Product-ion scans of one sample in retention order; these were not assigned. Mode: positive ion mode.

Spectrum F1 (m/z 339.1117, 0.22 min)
- + (0-10%): 154.9662, 162.9936, 191.9967, 222.9426, 222.9767, 234.9615, 258.9719, 259.0121
- ++ (10-30%): 183.9647, 190.9907, 192.9876, 200.9721, 219.9845, 220.9820, 250.9382
- +++ (30-100%): 218.9834, 337.1071

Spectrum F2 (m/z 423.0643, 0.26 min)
- + (0-10%): 185.0417
- ++ (10-30%): 203.0530, 366.1083
- +++ (30-100%): 365.1064

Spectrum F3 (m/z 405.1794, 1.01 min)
- + (0-10%): 105.0338, 181.0556, 200.0697, 218.0757, 227.0576, 246.0748, 264.0837, 341.1624
- +++ (30-100%): 199.0652, 217.0751, 235.0856, 245.0695, 263.0793

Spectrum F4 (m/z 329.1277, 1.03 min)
- + (0-10%): 187.0276, 217.0740
- ++ (10-30%): 105.0342, 205.0385
- +++ (30-100%): 149.0603

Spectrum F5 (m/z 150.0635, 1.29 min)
- + (0-10%): 150.0661
- ++ (10-30%): 77.0410, 95.0487, 106.0379
- +++ (30-100%): 105.0346

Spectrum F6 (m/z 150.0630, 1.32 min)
- + (0-10%): 106.0476
- ++ (10-30%): 95.0509
- +++ (30-100%): 77.0405, 105.0351

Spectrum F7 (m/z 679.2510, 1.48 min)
- + (0-10%): 338.1098, 343.9991, 367.1420
- ++ (10-30%): 366.1374
- +++ (30-100%): 337.1050, 365.1350

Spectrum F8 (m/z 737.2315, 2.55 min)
- + (0-10%): 133.0495, 170.0571, 186.0840, 227.0935, 260.0616, 277.0732, 281.1014, 315.0867, 351.0554, 403.0926, 432.1252, 445.0999, 453.1307
- ++ (10-30%): 259.0661, 268.0696, 340.0879, 351.0997, 406.1137, 499.1517, 501.1543, 518.1264, 535.1297
- +++ (30-100%): 185.0798, 498.1497, 517.1218

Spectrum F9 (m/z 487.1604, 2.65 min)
- + (0-10%): 210.0813, 303.0699
- ++ (10-30%): 302.0749
- +++ (30-100%): 209.0778, 301.0719

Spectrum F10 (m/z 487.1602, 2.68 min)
- + (0-10%): 226.0234, 241.1382, 267.1202, 299.1429, 303.0729, 485.2068
- ++ (10-30%): 302.0756
- +++ (30-100%): 209.0776, 301.0731

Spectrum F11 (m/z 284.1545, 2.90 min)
- + (0-10%): 99.0465, 105.0719, 109.0655, 111.0801, 121.0617, 123.0820, 130.9998, 133.0999, 137.0612, 137.0956, 149.0595, 153.0249, 159.0805, 165.0891, 167.0275, 187.1133, 207.1013, 215.0598, 247.1309, 259.0833, 277.0954, 282.1385
- ++ (10-30%): 161.0959, 198.1467, 243.9655, 266.1457, 284.1518
- +++ (30-100%): 265.1399

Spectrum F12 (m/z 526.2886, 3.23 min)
- + (0-10%): 101.0614, 121.0661, 124.0443, 137.0605, 151.0408, 153.0542, 155.0705, 199.0597, 251.1281, 265.0995, 265.1409, 283.1125, 295.1282, 295.1488, 297.1615, 299.1447, 337.1038
- ++ (10-30%): 182.0538, 185.0799, 267.1565, 281.1337, 283.1501, 325.0887
- +++ (30-100%): 181.0494, 526.2879

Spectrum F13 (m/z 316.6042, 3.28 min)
- + (0-10%): 98.9759, 116.9859, 150.0635, 151.0391, 159.0793, 181.0491, 187.0721
- ++ (10-30%): 167.0692, 249.1110
- +++ (30-100%): 105.0337, 149.0595

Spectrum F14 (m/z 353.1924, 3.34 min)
- + (0-10%): 105.0334, 151.0405, 159.0812, 163.0747, 202.1035, 237.0331, 333.1634
- ++ (10-30%): 181.0521
- +++ (30-100%): 351.1765, 353.1923

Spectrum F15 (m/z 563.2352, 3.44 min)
- + (0-10%): 302.0988, 563.2346
- ++ (10-30%): 245.0693, 263.0799, 320.1091
- +++ (30-100%): 301.0953, 319.1056

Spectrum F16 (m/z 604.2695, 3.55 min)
- + (0-10%): 227.0589, 264.0828, 281.0900, 433.1732
- ++ (10-30%): 245.0693, 416.1665
- +++ (30-100%): 263.0794, 415.1625

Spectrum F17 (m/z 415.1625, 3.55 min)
- + (0-10%): 173.0595, 189.0453, 209.0477, 246.0720, 281.0902, 415.1623
- ++ (10-30%): 227.0584, 264.0839
- +++ (30-100%): 245.0692, 263.0792

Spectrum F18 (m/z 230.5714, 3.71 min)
- + (0-10%): 77.0395, 95.0492, 160.9909, 163.0276, 216.0261
- ++ (10-30%): 106.0375, 150.0627, 179.0011
- +++ (30-100%): 105.0337, 149.0594, 197.0115, 215.0219

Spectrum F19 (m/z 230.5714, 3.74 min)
- + (0-10%): 77.0392, 150.0627, 160.9908, 216.0264
- ++ (10-30%): 95.0492, 106.0371, 179.0014
- +++ (30-100%): 105.0338, 149.0597, 197.0118, 215.0221

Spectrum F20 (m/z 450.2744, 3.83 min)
- ++ (10-30%): 80.0542, 105.0326, 124.0835, 133.0846, 139.1132, 149.0583, 151.0732, 163.0736, 209.0845, 231.1149, 235.0907, 237.1154, 239.0541, 243.1012, 251.0862, 265.0637, 276.0853, 285.0662, 301.0998, 448.2369
- +++ (30-100%): 89.0593, 167.0713, 233.0779, 257.0718, 275.0787

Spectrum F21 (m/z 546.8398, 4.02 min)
- + (0-10%): 234.0820, 335.1825, 339.1138
- ++ (10-30%): 233.0764, 338.1051
- +++ (30-100%): 337.1047

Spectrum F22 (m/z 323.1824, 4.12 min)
- + (0-10%): 95.0862, 99.0443, 105.0349, 105.0709, 109.0654, 119.0861, 121.0644, 125.0603, 125.0948, 131.0852, 135.0788, 137.0580, 137.0958, 139.0744, 145.1019, 147.0772, 161.0978, 163.1149, 197.0126, 249.1418, 305.1703
- ++ (10-30%): 321.1634
- +++ (30-100%): 323.1824

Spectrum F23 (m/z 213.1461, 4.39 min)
- + (0-10%): 77.0405, 91.0539, 107.0872, 135.1153, 150.0635
- ++ (10-30%): 95.0478, 106.0366
- +++ (30-100%): 105.0342, 149.0600

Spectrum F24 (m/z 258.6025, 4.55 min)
- + (0-10%): 95.0489, 106.0367, 160.9906, 164.0785, 216.0258
- ++ (10-30%): 179.0013
- +++ (30-100%): 105.0335, 163.0754, 197.0118, 215.0221

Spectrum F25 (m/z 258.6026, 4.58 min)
- + (0-10%): 95.0494, 160.9916, 164.0783
- ++ (10-30%): 106.0366, 179.0018, 197.0118
- +++ (30-100%): 105.0336, 163.0749, 215.0219

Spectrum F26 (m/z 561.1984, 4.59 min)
- + (0-10%): 163.0751, 237.0456, 277.0700, 296.0911, 311.0587, 314.1029, 323.0332, 323.1504, 325.0954, 325.1613, 337.1016, 342.0940, 343.0986
- ++ (10-30%): 179.0002, 197.0118, 215.0213, 255.0528, 261.1084, 295.0835, 321.1617, 323.1824, 324.0815
- +++ (30-100%): 313.0952, 323.0793, 341.0900

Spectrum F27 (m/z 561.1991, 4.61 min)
- + (0-10%): 255.0527, 277.0789, 296.0881, 314.0992, 321.1642, 323.1811, 515.1958
- ++ (10-30%): 179.0007, 197.0122, 261.1087, 324.0831, 342.0945
- +++ (30-100%): 215.0220, 295.0847, 313.0949, 323.0794, 341.0894

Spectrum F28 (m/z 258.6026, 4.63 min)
- + (0-10%): 95.0494, 106.0369, 164.0784, 191.0585, 198.0154, 216.0263, 233.0325
- ++ (10-30%): 160.9907
- +++ (30-100%): 105.0335, 163.0755, 179.0012, 197.0117, 215.0222

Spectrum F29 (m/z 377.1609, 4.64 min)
- + (0-10%): 154.0744, 173.0480, 216.0262, 233.0319, 255.0524, 259.1030, 277.0743, 296.0875
- ++ (10-30%): 105.0333, 145.0706, 160.9907, 179.0007, 191.0581, 197.0828, 206.0879, 209.0679
- +++ (30-100%): 197.0115, 215.0221, 258.1006, 295.0843, 313.0947

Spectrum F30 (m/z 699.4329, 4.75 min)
- + (0-10%): 247.0851, 351.1820, 367.1849, 367.2096, 369.0939, 371.1900, 385.1900, 389.2139
- ++ (10-30%): 353.2302, 370.1981, 388.2076, 699.4338
- +++ (30-100%): 369.1930, 387.2040

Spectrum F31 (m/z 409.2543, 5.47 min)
- + (0-10%): 81.0702, 95.0860, 105.0341, 107.0851, 109.1017, 111.0822, 123.0805, 145.1007, 149.0566, 149.0991, 163.1115, 165.0934, 205.1230, 247.0857, 249.1492, 269.1338, 349.1655, 351.1697, 359.2320, 391.2373, 407.1989
- ++ (10-30%): 407.2320
- +++ (30-100%): 409.2553

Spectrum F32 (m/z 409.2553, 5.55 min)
- + (0-10%): 95.0515, 109.0999, 119.0858, 125.0563, 125.0967, 127.1116, 133.0657, 135.0814, 147.1191, 149.0600, 149.0981, 163.1460, 171.1222, 175.1174, 195.1094, 215.0195, 223.1399, 257.0437, 261.0404, 263.0817, 265.1496, 269.1394, 351.1673, 369.1707, 407.2379
- +++ (30-100%): 409.2551

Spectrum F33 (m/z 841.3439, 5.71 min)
- + (0-10%): 221.1310, 279.1716, 280.1775, 339.1954, 340.2010, 399.2147, 481.2296, 541.2408, 601.2621, 661.2780, 662.2857, 722.3026, 723.3064, 783.3268
- ++ (10-30%): 721.3041, 782.3270
- +++ (30-100%): 781.3231, 841.3429

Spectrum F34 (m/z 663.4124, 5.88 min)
- + (0-10%): 189.1153, 227.1256, 228.1300, 261.1021, 269.1062, 273.1017, 285.1015, 303.1116, 336.2192, 337.1017, 349.2001, 353.1419, 354.2057, 355.1727, 365.1328, 371.1536, 372.2089, 388.2103, 661.3578
- ++ (10-30%): 229.0757, 247.0857, 287.1160, 321.2028, 335.2192, 351.1817, 351.2091, 353.1983, 370.1980, 387.2047, 663.4101
- +++ (30-100%): 369.1934, 371.2081

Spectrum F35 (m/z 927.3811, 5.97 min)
- + (0-10%): 305.1912, 365.2089, 366.2126, 387.1938, 391.2226, 425.2304, 426.2373, 451.2465, 611.2722, 612.2930, 614.2906, 615.2477, 615.2935, 617.3307, 619.2910, 627.2803, 687.3122, 747.3118, 748.3323, 807.3394, 808.3425, 809.3480, 823.3370, 868.3667, 869.3665, 925.3644
- ++ (10-30%): 613.2867, 867.3618
- +++ (30-100%): 927.3789

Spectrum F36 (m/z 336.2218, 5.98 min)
- + (0-10%): 95.0878, 160.9906, 199.0635, 211.0608, 217.0748, 231.0871, 233.0295, 245.0672, 248.0881, 286.0684, 294.2436, 319.0530, 334.2052
- ++ (10-30%): 106.0372, 151.0678, 179.0020, 247.0842, 267.0518, 285.0645, 336.2197
- +++ (30-100%): 105.0337, 149.0598, 150.0634, 197.0109, 215.0242

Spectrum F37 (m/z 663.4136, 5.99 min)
- + (0-10%): 211.0636, 213.0768, 261.1023, 287.1155, 334.0954, 347.1812, 349.1995, 353.0770, 353.1974, 365.1615, 373.2257, 388.2072, 389.2180, 525.1819, 663.4100
- ++ (10-30%): 229.0740, 231.0900, 337.1041, 351.1837, 367.1780, 370.1960, 371.2086, 387.2042
- +++ (30-100%): 247.0855, 369.1943

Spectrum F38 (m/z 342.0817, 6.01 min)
- + (0-10%): 95.0492, 106.0369, 150.0633, 168.9943, 176.9994, 220.9889, 230.9945, 265.0115
- ++ (10-30%): 150.9842, 195.0099, 212.9837, 238.9995, 283.0260
- +++ (30-100%): 105.0337, 149.0596

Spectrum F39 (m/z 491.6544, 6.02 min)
- + (0-10%): 150.0627, 197.0121, 267.0535, 285.0645, 389.0898, 476.1090
- ++ (10-30%): 215.0224, 335.0992, 371.0797, 475.1054
- +++ (30-100%): 105.0337, 149.0597, 334.0960

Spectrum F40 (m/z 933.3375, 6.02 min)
- + (0-10%): 469.0467
- ++ (10-30%): 621.2250, 637.2334
- +++ (30-100%): 619.2232, 620.2266

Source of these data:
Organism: Homo sapiens
Instrument: maXis
Preparation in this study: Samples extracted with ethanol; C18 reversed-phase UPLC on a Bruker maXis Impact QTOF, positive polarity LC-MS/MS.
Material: oral cavity swab
Clinical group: healthy late preterm infant
Method: C18 RP-UPLC maXis Impact positive mode
Accession: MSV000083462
